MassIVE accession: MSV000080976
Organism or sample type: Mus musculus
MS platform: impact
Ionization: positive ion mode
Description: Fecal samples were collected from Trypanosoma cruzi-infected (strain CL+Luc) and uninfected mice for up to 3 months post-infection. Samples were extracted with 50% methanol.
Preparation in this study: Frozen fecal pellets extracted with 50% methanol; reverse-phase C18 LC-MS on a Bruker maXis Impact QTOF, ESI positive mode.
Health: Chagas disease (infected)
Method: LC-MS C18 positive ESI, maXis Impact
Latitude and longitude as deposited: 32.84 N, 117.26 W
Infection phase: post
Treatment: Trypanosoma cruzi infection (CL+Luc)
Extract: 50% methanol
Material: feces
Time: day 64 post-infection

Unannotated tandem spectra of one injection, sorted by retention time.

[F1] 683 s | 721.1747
m/e|height
375.236|51
389.251|64
402.266|81
409.272|63
431.283|70
433.281|57
438.289|46
447.294|63
460.303|66
467.312|100
489.323|68
496.335|71
518.848|49
525.353|53
525.854|49
547.365|49
576.891|47
621.416|51
679.462|49
718.730|51

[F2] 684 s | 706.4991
m/e|height
380.250|16
389.256|12
409.268|20
438.291|24
447.293|21
467.312|17
496.334|15
505.330|12
525.353|14
563.378|12
621.422|16
679.459|17
686.806|100
687.139|98
687.478|70
687.810|25
688.146|12
702.974|27
703.226|56
703.478|60
703.725|27
703.976|23

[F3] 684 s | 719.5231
m/e|height
175.136|38
389.254|72
402.261|47
409.270|79
431.282|67
433.279|60
438.289|100
447.295|41
460.303|62
467.312|49
489.319|45
496.335|55
505.331|39
518.341|42
621.420|45
665.440|41
679.466|54
716.155|39
716.492|65
717.158|39
717.493|38
717.987|41

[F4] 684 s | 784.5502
m/e|height
175.136|36
380.248|41
409.273|30
410.257|29
417.266|40
460.319|31
460.805|35
496.321|35
512.354|28
533.341|31
686.810|50
706.148|30
706.484|72
720.835|51
721.168|67
721.501|62
735.501|100
735.837|81
736.169|86
764.844|30
769.523|56
769.881|35

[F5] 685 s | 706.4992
m/e|height
380.248|36
409.270|43
409.773|35
438.287|56
438.795|31
447.294|54
467.310|55
467.811|33
496.332|50
505.339|35
525.352|54
563.378|33
621.416|32
679.463|66
686.805|100
687.142|98
687.473|67
687.805|36
702.975|40
703.226|85
703.477|93
703.726|39

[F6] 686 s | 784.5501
m/e|height
117.096|43
352.220|43
380.247|81
409.271|77
410.263|60
438.288|46
439.281|58
467.306|43
468.801|43
584.890|45
706.152|67
706.488|100
707.153|59
720.827|93
721.166|89
721.495|48
735.509|54
735.832|53
736.166|65
736.496|43
765.201|45
769.524|43

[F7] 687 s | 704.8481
m/e|height
380.248|50
389.252|41
409.270|83
409.768|36
438.288|59
438.790|41
447.294|48
467.311|57
467.811|42
496.330|49
505.337|62
525.354|40
563.377|38
621.421|39
679.464|61
687.135|40
701.478|62
701.815|97
702.149|56
702.480|32
702.978|58
703.230|100

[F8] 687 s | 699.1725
m/e|height
117.094|51
313.203|31
380.248|55
380.750|30
389.255|47
409.268|96
409.768|31
438.290|88
438.790|49
447.294|78
467.310|100
467.812|36
496.331|81
496.834|47
505.338|45
554.376|47
563.374|42
679.453|33
696.463|53
696.717|61
696.959|37
697.214|36

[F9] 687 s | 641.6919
m/e|height
381.241|66
394.247|77
460.292|97
467.314|75
497.326|82
511.339|69
638.175|72
638.432|72
638.767|76
639.438|100

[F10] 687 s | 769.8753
m/e|height
117.094|25
388.247|26
417.265|43
438.287|23
446.291|74
496.330|44
505.338|28
554.879|24
562.375|21
679.452|21
706.157|90
706.481|51
706.821|44
720.829|82
721.172|100
721.500|100
721.830|62
722.169|22
737.500|23
750.173|26
750.511|21
767.519|21

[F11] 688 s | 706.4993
m/e|height
380.248|54
389.254|61
409.269|78
409.770|27
438.291|100
438.793|30
447.293|65
467.312|79
467.813|40
496.331|63
496.835|37
505.336|41
525.354|45
525.855|31
554.380|31
563.378|50
621.420|49
679.462|60
703.225|38
703.483|44
703.726|32

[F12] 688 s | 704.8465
m/e|height
117.095|34
175.136|33
380.252|46
389.254|61
409.269|70
409.773|34
438.292|100
447.294|83
467.312|76
467.812|49
496.333|63
496.834|32
505.334|58
525.354|54
554.375|37
563.378|63
621.419|53
679.464|62
701.477|29
701.816|41
702.971|47
703.226|73

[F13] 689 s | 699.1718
m/e|height
117.095|57
175.137|32
351.227|33
371.242|32
380.246|68
389.254|50
409.269|100
409.772|37
438.291|95
438.794|59
447.295|64
467.310|99
467.813|35
496.333|69
496.833|35
505.339|56
525.353|56
525.860|33
554.377|44
563.379|33
679.463|34
696.715|30

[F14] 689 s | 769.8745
m/e|height
359.226|22
371.245|21
409.765|19
417.262|24
431.278|26
438.293|30
438.790|29
446.290|25
447.295|23
467.812|25
496.839|24
504.335|22
533.356|21
562.378|20
706.155|40
706.485|100
706.821|35
707.492|23
720.830|48
721.167|67
721.504|60
721.834|24

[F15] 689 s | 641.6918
m/e|height
409.274|94
438.791|73
483.309|84
638.419|100

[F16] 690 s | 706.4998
m/e|height
117.095|36
380.247|62
389.252|54
409.270|57
409.772|33
438.290|92
438.791|47
447.294|73
467.312|100
467.812|49
496.333|79
496.834|38
505.334|52
525.355|48
554.374|38
563.378|46
621.421|58
679.461|66
703.476|34

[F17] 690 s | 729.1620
m/e|height
706.153|99
706.487|100
706.669|2
706.821|76
707.156|36
707.487|14
707.829|6
711.224|3
711.472|3
725.505|3
725.831|3
726.160|5
726.496|2
726.824|3

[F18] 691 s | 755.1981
m/e|height
99.086|12
117.094|13
175.139|11
389.246|11
424.272|11
438.288|14
467.810|11
482.820|13
505.328|13
511.334|15
511.837|13
706.162|75
706.488|100
706.818|97
707.159|40
707.488|13
711.234|14
735.497|16
735.847|25
736.177|15
752.539|14
753.524|12

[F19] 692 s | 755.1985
m/e|height
117.094|10
395.250|13
419.267|13
438.291|14
447.289|12
453.302|13
453.799|11
467.310|16
482.318|15
496.837|10
511.337|19
540.363|10
621.417|12
706.153|68
706.490|100
706.820|76
707.161|37
707.503|11
711.480|12
735.504|16
751.513|10
752.520|13

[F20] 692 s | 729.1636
m/e|height
706.154|89
706.487|100
706.821|71
707.156|36
707.492|15
707.819|5
711.224|3
725.493|4
725.836|4
726.168|4
726.493|3

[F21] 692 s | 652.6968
m/e|height
417.265|2
438.297|2
467.306|2
505.320|2
625.384|2
649.427|2
650.420|3
652.688|100

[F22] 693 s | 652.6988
m/e|height
158.966|72
409.773|42
496.333|50
649.413|100
650.423|44

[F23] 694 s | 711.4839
m/e|height
115.078|3
117.095|3
402.260|3
431.278|4
460.305|5
489.325|5
496.831|3
525.856|3
547.365|3
686.802|4
692.224|4
692.475|4
706.825|7
707.153|10
707.491|24
707.746|6
707.825|100
708.160|39
708.488|13
709.491|4
709.749|6
711.477|31

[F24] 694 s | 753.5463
m/e|height
117.095|20
175.136|20
409.268|17
424.274|19
453.294|33
467.306|16
511.339|19
525.352|24
540.353|13
593.386|16
706.151|100
706.487|97
706.821|58
707.156|43
737.520|15
750.182|17
750.462|14
750.511|53
750.761|24
750.855|15
751.011|14
751.506|17

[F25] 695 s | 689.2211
m/e|height
87.050|10
108.089|9
115.078|6
117.095|7
157.123|5
166.132|7
175.134|8
195.153|5
233.178|6
389.257|7
447.298|8
525.357|6
563.375|8
577.375|6
685.709|7
685.970|9
686.213|5
686.803|83
687.137|100
687.322|6
687.469|55
687.537|5

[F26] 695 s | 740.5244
m/e|height
108.089|9
118.087|8
132.104|19
158.968|7
175.136|9
380.246|10
409.269|14
438.295|10
438.790|8
447.297|8
505.337|10
699.965|9
720.829|63
721.162|100
721.503|42
721.829|23
722.161|11
722.235|9
736.752|8
737.505|16
738.511|19
738.755|10

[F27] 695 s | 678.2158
m/e|height
431.281|27
475.305|25
497.322|23
533.337|23
674.706|58
674.952|100
675.198|40
675.399|23
675.448|28

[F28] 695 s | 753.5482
m/e|height
117.095|26
380.244|19
389.253|17
395.255|38
447.297|17
453.295|23
467.313|24
482.323|19
505.332|17
569.380|22
621.430|17
706.149|98
706.487|100
706.823|60
707.155|32
707.491|23
750.514|36
750.756|27
750.851|19
751.011|23
751.264|22
751.507|25

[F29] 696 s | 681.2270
m/e|height
503.332|2
663.938|3
666.941|3
667.199|2
677.720|2
677.955|47
678.085|2
678.205|100
678.456|85
678.553|2
678.704|41
678.772|3
678.958|20
679.203|8
679.452|8
679.709|2

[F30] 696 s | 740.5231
m/e|height
86.101|31
115.080|26
132.105|51
402.258|51
409.266|28
409.771|37
438.286|42
447.295|34
467.811|27
496.339|29
496.836|26
525.355|28
679.468|35
700.719|31
720.833|100
721.163|100
721.494|80
721.830|33
736.747|32
736.998|66
737.239|31
737.502|49

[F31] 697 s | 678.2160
m/e|height
410.258|38
475.310|31
497.334|40
525.349|29
555.363|29
590.388|32
663.436|27
674.703|100
674.960|62
675.219|43
675.449|31

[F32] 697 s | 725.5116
m/e|height
438.289|2
688.962|2
706.151|79
706.487|100
706.822|57
707.158|20
707.490|9
710.977|2
711.224|2
711.470|2
721.500|4
721.827|22
721.985|5
722.171|9
722.229|8
722.491|13
722.731|6
722.970|3

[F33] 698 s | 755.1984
m/e|height
380.249|40
389.253|31
395.253|37
424.279|38
438.290|63
438.799|27
447.294|37
453.293|34
467.314|41
482.310|42
496.335|29
505.334|32
511.337|50
511.833|30
540.354|28
541.368|28
679.459|30
706.153|86
706.486|100
706.824|83
707.161|42
751.505|28

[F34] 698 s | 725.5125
m/e|height
380.250|3
438.291|3
447.293|3
467.306|3
496.338|4
525.357|3
525.862|3
689.473|3
706.153|100
706.487|100
706.821|66
707.150|24
707.487|6
711.474|3
721.488|6
721.830|14
721.982|6
722.169|14
722.234|12
722.489|12
722.739|6
722.990|3

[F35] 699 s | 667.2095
m/e|height
226.956|50
396.238|35
424.286|31
490.328|27
504.322|33
563.383|27
652.683|30
652.931|36
663.438|40
663.697|100
663.949|61
664.193|95
664.441|84
665.411|28

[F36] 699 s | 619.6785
m/e|height
216.924|58
617.452|100

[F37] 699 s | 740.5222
m/e|height
373.244|33
389.248|47
402.765|38
409.269|58
409.771|34
431.278|65
431.782|35
438.289|56
447.290|47
467.309|50
489.325|51
505.334|34
518.346|65
563.381|33
621.416|46
720.827|47
721.168|43
723.492|48
736.743|47
736.989|99
737.242|100
737.506|84

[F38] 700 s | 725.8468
m/e|height
117.096|5
175.137|4
380.243|5
409.775|4
438.293|4
447.294|7
467.309|8
496.330|5
505.336|5
554.377|4
706.153|91
706.412|4
706.487|100
706.821|54
707.156|24
707.489|10
707.834|3
711.472|3
722.161|7
722.232|8
722.493|10
722.731|6

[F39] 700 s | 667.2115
m/e|height
158.967|27
226.957|62
271.978|27
344.221|21
417.268|39
438.284|22
439.281|21
446.283|23
504.834|27
525.356|27
562.373|21
563.372|27
659.065|23
663.445|27
663.689|100
663.946|38
664.195|58
664.435|54

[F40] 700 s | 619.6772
m/e|height
617.433|100

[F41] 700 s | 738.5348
m/e|height
117.094|24
179.119|15
375.237|16
380.245|17
402.273|19
438.293|34
460.305|17
467.311|22
489.322|17
496.834|16
518.341|16
525.353|16
525.855|15
605.405|15
706.489|27
723.485|21
735.498|39
735.839|24
736.168|16
736.492|85
736.741|100
736.992|71

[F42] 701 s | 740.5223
m/e|height
117.093|48
373.238|54
402.264|64
409.273|60
431.283|77
433.279|50
438.290|41
438.791|40
447.294|49
460.303|62
467.306|47
467.814|38
489.325|77
496.333|55
518.350|62
547.369|43
605.404|37
725.492|38
736.746|51
736.992|93
737.239|100
737.494|83

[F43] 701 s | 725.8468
m/e|height
117.094|9
380.245|14
389.257|12
409.272|7
429.285|7
438.288|18
447.298|16
467.308|13
467.812|12
496.334|14
496.830|9
505.335|12
525.349|20
621.423|12
706.153|100
706.487|95
706.818|47
707.150|22
707.487|14
722.175|9
722.482|14
722.729|12

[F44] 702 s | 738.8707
m/e|height
117.094|16
402.263|22
402.765|18
409.269|15
431.290|18
433.279|18
438.287|27
447.297|20
460.305|26
460.801|16
467.314|26
496.327|15
518.346|20
547.363|21
563.381|16
679.460|18
735.494|16
735.845|16
736.497|60
736.742|100
736.994|96
737.245|30

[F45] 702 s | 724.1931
m/e|height
186.127|12
380.248|16
409.267|18
438.290|25
438.792|12
447.296|23
467.308|22
496.329|16
525.349|18
563.379|13
621.416|14
706.151|76
706.485|69
706.821|30
720.828|81
721.160|100
721.495|72
721.824|23
721.977|22
722.158|16
722.234|32
722.484|19

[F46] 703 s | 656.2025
m/e|height
226.954|43
490.317|41
652.689|99
652.930|100
653.188|72
653.680|53
654.456|31

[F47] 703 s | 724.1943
m/e|height
186.127|26
380.246|28
409.268|32
438.292|56
438.792|30
447.293|36
467.312|50
467.816|23
496.330|26
505.336|31
525.356|30
554.877|34
621.417|25
679.458|35
706.150|73
706.487|80
706.820|29
720.824|76
721.160|100
721.494|84
721.830|44
722.486|42

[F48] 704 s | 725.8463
m/e|height
186.126|30
233.178|31
380.249|62
389.251|49
409.268|64
409.768|30
438.291|100
447.295|70
467.311|93
496.332|64
496.832|34
505.337|45
525.352|72
525.853|30
554.371|48
563.374|40
583.393|36
621.417|40
679.458|44
706.157|53
706.485|63
706.820|43

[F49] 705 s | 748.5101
m/e|height
725.500|81
725.606|2
725.833|100
725.992|2
726.105|5
726.169|66
726.501|36
726.830|9
727.177|5
728.738|3
745.499|4
745.836|4
746.173|4
746.505|3

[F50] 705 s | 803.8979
m/e|height
175.134|37
226.955|44
410.263|50
525.348|47
583.391|36
725.498|95
725.851|100
726.163|68
740.174|85
740.514|97
741.182|36
754.848|56
788.877|38

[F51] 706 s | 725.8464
m/e|height
117.095|34
186.129|34
380.249|49
389.250|48
409.269|69
438.290|100
447.292|77
467.310|71
467.815|48
496.333|75
496.832|51
505.336|52
525.353|65
525.851|35
554.375|38
563.375|60
621.422|47
679.463|62
706.149|34
706.490|59

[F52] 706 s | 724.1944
m/e|height
117.095|40
175.136|41
380.248|57
389.252|46
409.269|87
409.770|41
438.290|79
438.791|35
447.291|75
467.309|100
467.811|60
496.333|82
496.835|46
505.337|68
525.353|84
525.852|43
554.375|66
583.394|43
621.421|55
679.462|64
706.486|36
721.158|41

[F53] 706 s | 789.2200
m/e|height
115.081|20
117.098|16
157.128|16
206.144|19
388.240|17
433.276|16
446.290|18
446.796|24
447.298|16
475.308|19
504.329|19
525.361|18
533.353|17
540.363|16
725.499|50
725.841|71
726.163|54
740.174|38
740.515|100
740.838|55
741.173|29
786.553|17

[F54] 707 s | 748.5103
m/e|height
725.500|77
725.833|100
726.169|66
726.506|32
726.838|14
727.173|5

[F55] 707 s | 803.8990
m/e|height
158.097|19
226.958|20
467.312|21
497.328|17
526.345|23
642.426|19
725.502|100
725.838|80
726.169|57
726.506|34
726.829|28
740.182|19
740.495|33
740.846|32
755.193|25
789.208|27

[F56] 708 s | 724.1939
m/e|height
117.094|47
186.128|35
351.229|35
380.246|64
389.250|59
409.268|87
438.290|95
438.789|35
447.294|86
467.311|100
467.815|65
496.333|68
496.836|52
505.335|54
525.355|72
525.856|45
554.376|38
563.378|55
583.398|34
621.414|50
679.458|69
721.164|35

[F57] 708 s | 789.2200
m/e|height
215.149|29
388.241|18
409.272|27
424.277|24
446.795|35
463.283|25
504.324|35
525.352|25
525.855|22
679.451|20
680.478|20
725.502|64
725.840|100
726.169|58
726.506|22
740.183|68
740.510|73
740.847|42
741.175|47
787.044|18
787.286|29
787.488|18

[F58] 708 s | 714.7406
m/e|height
117.095|50
175.136|39
233.175|29
313.200|28
380.246|55
389.254|43
400.263|32
409.271|95
409.774|35
438.291|81
447.297|53
467.312|100
467.810|34
496.334|87
496.836|36
505.332|43
525.356|66
554.372|51
583.400|41
621.415|27
679.463|32
711.477|29

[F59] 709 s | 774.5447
m/e|height
115.075|9
226.954|11
395.253|10
409.275|18
447.293|16
467.312|14
511.338|13
725.504|81
725.829|100
726.166|83
726.507|27
726.834|21
737.510|10
755.188|16
755.518|26
771.197|9
772.519|11

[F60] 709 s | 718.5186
m/e|height
117.095|35
186.126|29
351.228|45
371.244|35
380.248|49
389.250|62
409.270|82
409.771|28
438.291|90
438.793|32
447.292|50
467.310|86
467.810|33
496.332|83
496.835|37
505.338|38
525.354|58
554.376|46
679.459|29
714.979|100
715.231|69
715.484|40
